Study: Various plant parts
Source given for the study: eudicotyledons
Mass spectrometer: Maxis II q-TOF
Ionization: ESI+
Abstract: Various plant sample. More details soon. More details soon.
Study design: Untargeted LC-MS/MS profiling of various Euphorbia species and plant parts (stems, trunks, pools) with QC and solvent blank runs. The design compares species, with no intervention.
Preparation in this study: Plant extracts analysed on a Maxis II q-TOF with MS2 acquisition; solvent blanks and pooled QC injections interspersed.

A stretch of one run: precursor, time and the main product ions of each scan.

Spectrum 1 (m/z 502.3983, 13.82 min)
           m/e  Intensity (%)
      502.3916             31
      485.4122              8
      485.3625             53
      468.3782             16
      467.3701             98
      425.3363             11
      313.2727             82
      259.2424              9
      233.1164             12
      230.1445              8
      229.1416            100
      205.1933             12
      125.0584             14
      109.0991             19

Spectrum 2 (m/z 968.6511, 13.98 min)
           m/e  Intensity (%)
      593.5145              5
      575.4998             22
      468.3749              8
      467.3695             50
      373.1853              8
      338.2769              5
      337.2725             43
      331.2844              8
      314.2757             10
      313.2713            100
      263.2354             15
      245.2266              6
      229.1427              8
      163.0590              5

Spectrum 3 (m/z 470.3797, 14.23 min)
           m/e  Intensity (%)
      454.3314              5
      453.3352             27
      435.3813              5
      435.3289              6
      324.3329             16
      323.3288            100
      247.1337              5
      205.1961              4
      171.0649              5
      149.0972              5
      137.1316              8
      123.1168              9
      109.1018              8
       95.0849              6

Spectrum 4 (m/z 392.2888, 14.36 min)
           m/e  Intensity (%)
      279.1581              3
      168.0372              5
      167.0347             31
      150.0270             18
      149.0258            100
      113.1324              2

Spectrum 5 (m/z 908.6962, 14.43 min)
           m/e  Intensity (%)
      501.3919              3
      483.3824             10
      392.2843             13
      391.2820             99
      280.1678              2
      279.1577             31
      261.1477             11
      167.0341             35
      150.0275              4
      149.0230            100
      113.1328             19
       71.0868              4

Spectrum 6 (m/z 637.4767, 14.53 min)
           m/e  Intensity (%)
      637.4773             75
      577.4539             51
      553.4187             14
      525.3571             11
      465.3244             13
      437.3381             13
      423.2834             59
      381.2734             24
      363.2608             29
      336.1966             26
      335.1937            100
      318.1891             14
      317.1837             49
      269.1450             13

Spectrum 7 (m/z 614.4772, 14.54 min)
           m/e  Intensity (%)
      412.3626             17
      411.3595            100
      393.3489             11
      261.2203             16
      243.2090              6
      205.1951              4
      191.1807              7
      187.0962             58
      169.0850             15
      151.1475              5
      137.1327             16
      123.0793              6
      109.1004              6
       95.0843              5

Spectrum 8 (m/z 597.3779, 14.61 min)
           m/e  Intensity (%)
      597.3751             20
      314.1847             10
      313.1783            100
      295.1666             26
      285.1862              6
      277.1577              8
      267.1728             12
      253.1170              5
      251.1379              8
      249.1643              5
      225.1286              5
      207.1718             11
      207.1154              6
      147.1176              5

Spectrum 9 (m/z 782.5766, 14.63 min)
           m/e  Intensity (%)
      189.1619             21
      175.1476            100
      173.1311             22
      159.1173             28
      147.1189             25
      145.1020             22
      135.1149             24
      133.1017             37
      121.1005             24
      119.0833             28
      109.0990             25
      107.0846             25
       95.0493             27
       93.0689             21

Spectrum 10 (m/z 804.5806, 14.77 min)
           m/e  Intensity (%)
      804.5825             11
      592.5030             12
      591.4935             53
      573.4954             11
      508.4084              9
      507.4044             55
      467.3747              7
      351.2529             19
      335.2570             43
      314.2753             13
      313.2730            100
      269.1724             27
      261.2204             41
      149.1342              9

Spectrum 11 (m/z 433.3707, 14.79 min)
           m/e  Intensity (%)
      433.3651            100
      417.3629              7
      416.3589             40
      415.3539             55
      335.3287             29
      220.2099              6
      219.2086             10
      206.1977              7
      205.1943             22
      197.1504              6
      191.1785              9
      167.0698             34
      123.1168              6
      109.0997              8

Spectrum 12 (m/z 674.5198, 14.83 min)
           m/e  Intensity (%)
      589.4800             32
      479.3708             13
      467.3712             38
      349.2359             10
      314.2753             12
      313.2727            100
      275.1984             10
      259.2044             27
      241.1424             38
      229.1422              9
      227.1268             12
      155.1065              9
      109.1008              9
       95.0853              9

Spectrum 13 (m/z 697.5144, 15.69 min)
           m/e  Intensity (%)
      566.3663             37
      421.3290             36
      408.3701             70
      407.3580             93
      257.1342             47
      241.1472             39
      229.1929             75
      223.1322             64
      205.1299             66
      203.1817             42
      175.1104             44
      165.1300             35
      124.0406            100
      121.0651             36

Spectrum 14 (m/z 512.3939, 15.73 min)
           m/e  Intensity (%)
      512.3975              3
      495.3655              6
      477.3571              3
      435.3436             13
      419.3527              2
      417.3338              9
      408.3529             16
      407.3501            100
      389.3386              7
      375.3208              3
      307.2990              2
      155.0696             16
      125.0589              3

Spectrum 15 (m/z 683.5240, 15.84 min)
           m/e  Intensity (%)
      683.5186              3
      606.4653              5
      495.3424              4
      494.3453             18
      438.2745              3
      420.2659              2
      383.2190              2
      382.2205             25
      364.2093             20
      326.1582             10
      309.1533              6
      308.1472            100
      290.1367              7
      262.1410              7

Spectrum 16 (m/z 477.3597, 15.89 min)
           m/e  Intensity (%)
      477.3580              8
      449.3640              9
      436.3429              7
      435.3907              5
      435.3427             56
      418.3380              7
      417.3350             56
      399.3284             11
      376.3272             15
      375.3224            100
      333.2430              5
      305.2085              6
      209.1186              6
      125.0585              5

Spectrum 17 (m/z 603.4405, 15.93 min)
           m/e  Intensity (%)
      603.4375             43
      438.3425             17
      437.3384            100
      435.2882             12
      383.2574             27
      379.2980             14
      313.1754             13
      217.1576             58
      189.1603              9
      149.0940             17
      147.1141             10
      121.0993              8
      109.1011              9
      107.0494             13

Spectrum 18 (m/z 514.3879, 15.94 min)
           m/e  Intensity (%)
      463.3531             24
      437.3414             10
      404.3358             11
      403.3346             38
      245.2232              9
      236.2058              9
      235.2049            100
      219.2099              7
      199.1475             13
      197.1307              8
      185.1317             18
      175.1104              9
      173.1301              7
      157.0997             11

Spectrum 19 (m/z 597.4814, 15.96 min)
           m/e  Intensity (%)
      450.3202              3
      423.3586              6
      394.2623              3
      339.1949              3
      338.1935             31
      283.1337              3
      282.1301             30
      265.1224              7
      264.1212            100
      236.1243              3
      192.1379              8
      190.1222              3
      165.1252              2
       95.0862              3

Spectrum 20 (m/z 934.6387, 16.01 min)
           m/e  Intensity (%)
      934.6367             66
      805.4854             22
      750.4266             31
      749.4224            100
      731.4099             22
      694.3643             20
      693.3605             76
      637.2974             58
      581.2355             34
      528.3010             18
      527.2982             85
      471.2365             50
      415.1738             40
      219.1726             18

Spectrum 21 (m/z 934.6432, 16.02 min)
           m/e  Intensity (%)
      934.6393             52
      805.4869             20
      750.4256             23
      749.4238            100
      731.4139             14
      694.3652             13
      693.3613             49
      637.2988             29
      583.3602             10
      581.2379             19
      528.2996              9
      527.2993             47
      471.2356             24
      415.1736             16

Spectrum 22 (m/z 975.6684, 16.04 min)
           m/e  Intensity (%)
      975.6627            100
      627.4543              4
      341.2871              4
      278.1130              4
      275.2066              4
      273.2282              5
      248.1650              5
      173.1330              4
      161.0906              4
      159.1199              7
      147.0460              7
      109.1017             11
       97.1025              4
       96.0534              4

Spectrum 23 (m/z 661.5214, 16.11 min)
           m/e  Intensity (%)
      444.3892             64
      443.3859            100
      426.3804             53
      425.3765             81
      233.1891              8
      217.1940             20
      206.1977              8
      205.1933             26
      203.1780             20
      192.1838             10
      191.1784             25
      149.1302              9
      127.1106              8
      109.1007             15

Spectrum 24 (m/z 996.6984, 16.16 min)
           m/e  Intensity (%)
      996.7006             78
      479.3712             84
      313.2734             88
      273.1823            100
      163.1107             50
      159.1160             73
      145.0998             58
      133.1006             50
      119.0863             68
      107.0830             60
      105.0711             83
       95.0854             82
       93.0693             71
       81.0693             62

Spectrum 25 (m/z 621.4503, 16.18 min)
           m/e  Intensity (%)
      621.4464             76
      455.3471             30
      435.2905             33
      383.2576             58
      379.3011             27
      269.1856             50
      217.1560             30
      189.1627             32
      183.0982             39
      149.0959            100
      147.1159             31
      121.1007             32
      109.1010             31
      107.0470             61

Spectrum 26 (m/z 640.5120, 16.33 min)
           m/e  Intensity (%)
      589.4789             37
      571.4662             14
      547.4336             13
      508.4048             12
      507.4003             59
      441.3681             13
      349.2317             17
      333.2392             34
      313.2714            100
      275.1978             26
      259.2037             37
      239.2351             12
      147.1160             13
      133.1002             14

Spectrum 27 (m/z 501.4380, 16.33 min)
           m/e  Intensity (%)
      501.4316            100
      485.3892             15
      484.3831             45
      483.3824             38
      465.3730             14
      425.3702             46
      424.3640             99
      423.3589             78
      217.1958             16
      205.1936             22
      203.1803             15
      191.1768             24
      189.1614             25
      141.0898             32

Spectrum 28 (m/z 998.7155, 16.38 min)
           m/e  Intensity (%)
      998.7121             80
      313.2710             70
      259.2036             66
      239.2351             60
      149.0966             52
      145.1008             75
      133.1033             55
      119.0842             99
      109.0996            100
      107.0867             61
       95.0865             70
       93.0695             75
       91.0542             63
       81.0699             77

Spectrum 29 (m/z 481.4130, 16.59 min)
           m/e  Intensity (%)
      481.4088              9
      465.3880             12
      464.4498              5
      464.3802             86
      463.3743            100
      447.3674              9
      446.3693             45
      445.3682             61
      428.3499             10
      427.3578             13
      421.3520              6
      399.3595              6
      177.0913             25
      139.0751              5

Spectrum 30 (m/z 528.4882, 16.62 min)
           m/e  Intensity (%)
      528.4855            100
      511.3896             25
      492.4245             21
      437.3289             40
      411.3637             20
      395.3567             20
      380.3915             27
      379.3893             28
      287.1469             37
      269.1377             32
      241.1499             30
      149.1336             21
      135.1166             22
      109.0992             25
